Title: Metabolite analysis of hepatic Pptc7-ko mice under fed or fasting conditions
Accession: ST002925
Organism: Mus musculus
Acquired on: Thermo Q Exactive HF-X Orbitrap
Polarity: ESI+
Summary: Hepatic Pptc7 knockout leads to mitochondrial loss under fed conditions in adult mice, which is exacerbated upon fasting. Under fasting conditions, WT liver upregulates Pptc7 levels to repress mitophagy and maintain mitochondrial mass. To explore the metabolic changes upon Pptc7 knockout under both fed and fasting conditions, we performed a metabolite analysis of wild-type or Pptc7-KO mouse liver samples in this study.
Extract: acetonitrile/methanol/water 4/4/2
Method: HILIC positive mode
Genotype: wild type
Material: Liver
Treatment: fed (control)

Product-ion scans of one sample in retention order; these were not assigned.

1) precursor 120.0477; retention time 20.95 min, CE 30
| m/z | rel. int. |
|---|---|
| 78.001 | 10 |
| 78.985 | 11 |
| 96.012 | 267 |
| 96.996 | 55 |
| 100.022 | 14 |
| 102.037 | 30 |
| 120.048 | 999 |

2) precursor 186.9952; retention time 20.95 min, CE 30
| m/z | rel. int. |
|---|---|
| 104.993 | 999 |

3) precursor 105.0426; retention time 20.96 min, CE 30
| m/z | rel. int. |
|---|---|
| 61.085 | 853 |
| 79.055 | 906 |
| 103.055 | 999 |

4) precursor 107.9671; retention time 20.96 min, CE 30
| m/z | rel. int. |
|---|---|
| 80.050 | 622 |
| 81.045 | 999 |

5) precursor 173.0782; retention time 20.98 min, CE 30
| m/z | rel. int. |
|---|---|
| 57.072 | 7 |
| 83.941 | 8 |
| 130.087 | 8 |
| 130.159 | 17 |
| 131.118 | 9 |
| 155.082 | 20 |
| 173.078 | 999 |

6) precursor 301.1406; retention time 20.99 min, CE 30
| m/z | rel. int. |
|---|---|
| 64.013 | 54 |
| 136.940 | 341 |
| 141.974 | 50 |
| 155.159 | 61 |
| 245.078 | 75 |
| 264.844 | 64 |
| 283.282 | 206 |
| 301.141 | 999 |

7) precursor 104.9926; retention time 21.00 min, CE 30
| m/z | rel. int. |
|---|---|
| 58.066 | 999 |
| 102.044 | 946 |

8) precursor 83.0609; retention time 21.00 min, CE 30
| m/z | rel. int. |
|---|---|
| 55.055 | 6 |
| 56.050 | 47 |
| 83.061 | 999 |

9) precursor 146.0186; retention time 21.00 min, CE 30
| m/z | rel. int. |
|---|---|
| 56.026 | 261 |
| 57.034 | 999 |
| 86.060 | 395 |
| 103.912 | 254 |
| 120.063 | 299 |
| 121.966 | 310 |
| 122.970 | 341 |
| 128.070 | 449 |

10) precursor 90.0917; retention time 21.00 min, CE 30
| m/z | rel. int. |
|---|---|
| 70.066 | 68 |
| 72.081 | 999 |
| 90.092 | 569 |

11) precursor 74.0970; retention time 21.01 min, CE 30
| m/z | rel. int. |
|---|---|
| 56.050 | 108 |
| 57.034 | 51 |
| 57.045 | 15 |
| 74.097 | 999 |

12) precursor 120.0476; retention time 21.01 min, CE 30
| m/z | rel. int. |
|---|---|
| 78.001 | 15 |
| 78.985 | 12 |
| 96.012 | 261 |
| 96.996 | 49 |
| 100.022 | 12 |
| 102.037 | 32 |
| 110.060 | 10 |
| 120.048 | 999 |

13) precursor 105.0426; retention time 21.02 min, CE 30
| m/z | rel. int. |
|---|---|
| 61.085 | 999 |
| 72.982 | 725 |
| 79.055 | 768 |
| 93.908 | 699 |
| 103.054 | 850 |

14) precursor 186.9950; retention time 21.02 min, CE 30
| m/z | rel. int. |
|---|---|
| 104.993 | 999 |

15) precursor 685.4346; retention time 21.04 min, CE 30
| m/z | rel. int. |
|---|---|
| 670.411 | 8 |
| 685.435 | 999 |

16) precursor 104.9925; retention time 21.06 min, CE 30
| m/z | rel. int. |
|---|---|
| 93.119 | 912 |
| 101.904 | 955 |
| 103.055 | 999 |

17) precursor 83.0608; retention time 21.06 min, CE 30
| m/z | rel. int. |
|---|---|
| 55.055 | 5 |
| 56.050 | 52 |
| 83.061 | 999 |

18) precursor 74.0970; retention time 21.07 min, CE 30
| m/z | rel. int. |
|---|---|
| 56.050 | 115 |
| 57.034 | 52 |
| 57.045 | 15 |
| 74.097 | 999 |

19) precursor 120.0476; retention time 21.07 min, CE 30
| m/z | rel. int. |
|---|---|
| 78.001 | 15 |
| 78.985 | 12 |
| 92.050 | 6 |
| 96.012 | 257 |
| 96.996 | 50 |
| 100.022 | 13 |
| 102.037 | 34 |
| 110.060 | 9 |
| 120.048 | 999 |

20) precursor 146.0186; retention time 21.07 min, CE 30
| m/z | rel. int. |
|---|---|
| 57.034 | 999 |
| 58.968 | 281 |
| 86.060 | 408 |
| 87.045 | 460 |

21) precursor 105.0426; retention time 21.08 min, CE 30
| m/z | rel. int. |
|---|---|
| 59.069 | 762 |
| 79.055 | 999 |

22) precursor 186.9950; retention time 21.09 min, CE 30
| m/z | rel. int. |
|---|---|
| 104.993 | 999 |

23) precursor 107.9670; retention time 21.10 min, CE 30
| m/z | rel. int. |
|---|---|
| 61.891 | 511 |
| 69.065 | 457 |
| 80.050 | 677 |
| 81.045 | 999 |

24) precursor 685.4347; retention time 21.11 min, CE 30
| m/z | rel. int. |
|---|---|
| 670.416 | 5 |
| 685.435 | 999 |

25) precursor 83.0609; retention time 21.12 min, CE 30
| m/z | rel. int. |
|---|---|
| 56.050 | 48 |
| 83.061 | 999 |

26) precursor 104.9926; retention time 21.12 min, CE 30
| m/z | rel. int. |
|---|---|
| 64.066 | 865 |
| 71.074 | 999 |

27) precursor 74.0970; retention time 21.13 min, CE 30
| m/z | rel. int. |
|---|---|
| 56.050 | 110 |
| 57.034 | 53 |
| 57.045 | 16 |
| 70.066 | 5 |
| 74.097 | 999 |

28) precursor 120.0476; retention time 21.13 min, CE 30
| m/z | rel. int. |
|---|---|
| 78.001 | 15 |
| 78.985 | 14 |
| 92.050 | 6 |
| 96.011 | 260 |
| 96.995 | 54 |
| 100.022 | 16 |
| 102.037 | 40 |
| 110.060 | 12 |
| 120.048 | 999 |

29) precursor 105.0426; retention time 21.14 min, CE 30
| m/z | rel. int. |
|---|---|
| 50.274 | 999 |
| 74.976 | 980 |

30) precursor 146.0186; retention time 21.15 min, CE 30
| m/z | rel. int. |
|---|---|
| 57.034 | 999 |
| 81.034 | 274 |
| 86.060 | 437 |
| 98.060 | 293 |
| 121.966 | 300 |

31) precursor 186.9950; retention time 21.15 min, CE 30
| m/z | rel. int. |
|---|---|
| 104.993 | 999 |

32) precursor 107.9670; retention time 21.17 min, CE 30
| m/z | rel. int. |
|---|---|
| 80.050 | 758 |
| 81.045 | 999 |

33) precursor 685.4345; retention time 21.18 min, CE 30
| m/z | rel. int. |
|---|---|
| 670.413 | 7 |
| 685.435 | 999 |

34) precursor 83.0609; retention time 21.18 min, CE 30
| m/z | rel. int. |
|---|---|
| 55.055 | 7 |
| 56.050 | 45 |
| 83.061 | 999 |

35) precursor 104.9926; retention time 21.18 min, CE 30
| m/z | rel. int. |
|---|---|
| 53.898 | 983 |
| 73.884 | 999 |

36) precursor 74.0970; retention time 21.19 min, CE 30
| m/z | rel. int. |
|---|---|
| 56.050 | 137 |
| 57.034 | 61 |
| 57.045 | 24 |
| 70.066 | 5 |
| 74.097 | 999 |

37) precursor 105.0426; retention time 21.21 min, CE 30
| m/z | rel. int. |
|---|---|
| 53.919 | 999 |
| 56.156 | 934 |
| 57.342 | 870 |
| 62.538 | 859 |
| 78.625 | 804 |
| 80.822 | 770 |
| 82.696 | 862 |
| 93.305 | 900 |
| 99.150 | 819 |
| 100.632 | 882 |
| 101.733 | 913 |

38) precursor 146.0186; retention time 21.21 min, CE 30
| m/z | rel. int. |
|---|---|
| 57.034 | 999 |
| 83.050 | 310 |
| 86.060 | 373 |
| 98.060 | 351 |
| 121.966 | 323 |
| 128.071 | 421 |

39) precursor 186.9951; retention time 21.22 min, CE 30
| m/z | rel. int. |
|---|---|
| 104.993 | 999 |

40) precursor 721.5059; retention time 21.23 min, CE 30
| m/z | rel. int. |
|---|---|
| 59.061 | 999 |
| 508.268 | 35 |
| 564.331 | 33 |

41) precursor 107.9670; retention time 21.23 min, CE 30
| m/z | rel. int. |
|---|---|
| 53.039 | 275 |
| 80.050 | 583 |
| 81.045 | 999 |
| 81.090 | 315 |

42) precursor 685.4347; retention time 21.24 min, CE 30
| m/z | rel. int. |
|---|---|
| 685.435 | 999 |

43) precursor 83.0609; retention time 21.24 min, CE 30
| m/z | rel. int. |
|---|---|
| 55.055 | 6 |
| 56.050 | 43 |
| 83.061 | 999 |

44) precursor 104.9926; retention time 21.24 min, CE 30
| m/z | rel. int. |
|---|---|
| 54.433 | 827 |
| 56.469 | 778 |
| 74.843 | 992 |
| 83.285 | 999 |
| 85.070 | 819 |

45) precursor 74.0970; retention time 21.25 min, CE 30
| m/z | rel. int. |
|---|---|
| 56.050 | 151 |
| 57.034 | 80 |
| 57.045 | 31 |
| 70.066 | 6 |
| 74.097 | 999 |

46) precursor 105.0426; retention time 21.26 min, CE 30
| m/z | rel. int. |
|---|---|
| 68.042 | 809 |
| 86.889 | 999 |

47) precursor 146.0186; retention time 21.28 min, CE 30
| m/z | rel. int. |
|---|---|
| 57.034 | 999 |
| 123.964 | 459 |
| 128.071 | 417 |

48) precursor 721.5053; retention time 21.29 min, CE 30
| m/z | rel. int. |
|---|---|
| 59.061 | 999 |
| 508.268 | 31 |
| 564.331 | 31 |

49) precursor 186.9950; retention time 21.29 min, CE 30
| m/z | rel. int. |
|---|---|
| 104.993 | 999 |

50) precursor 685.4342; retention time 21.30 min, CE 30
| m/z | rel. int. |
|---|---|
| 670.412 | 6 |
| 685.435 | 999 |

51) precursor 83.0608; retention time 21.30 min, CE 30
| m/z | rel. int. |
|---|---|
| 55.055 | 5 |
| 56.050 | 41 |
| 83.061 | 999 |
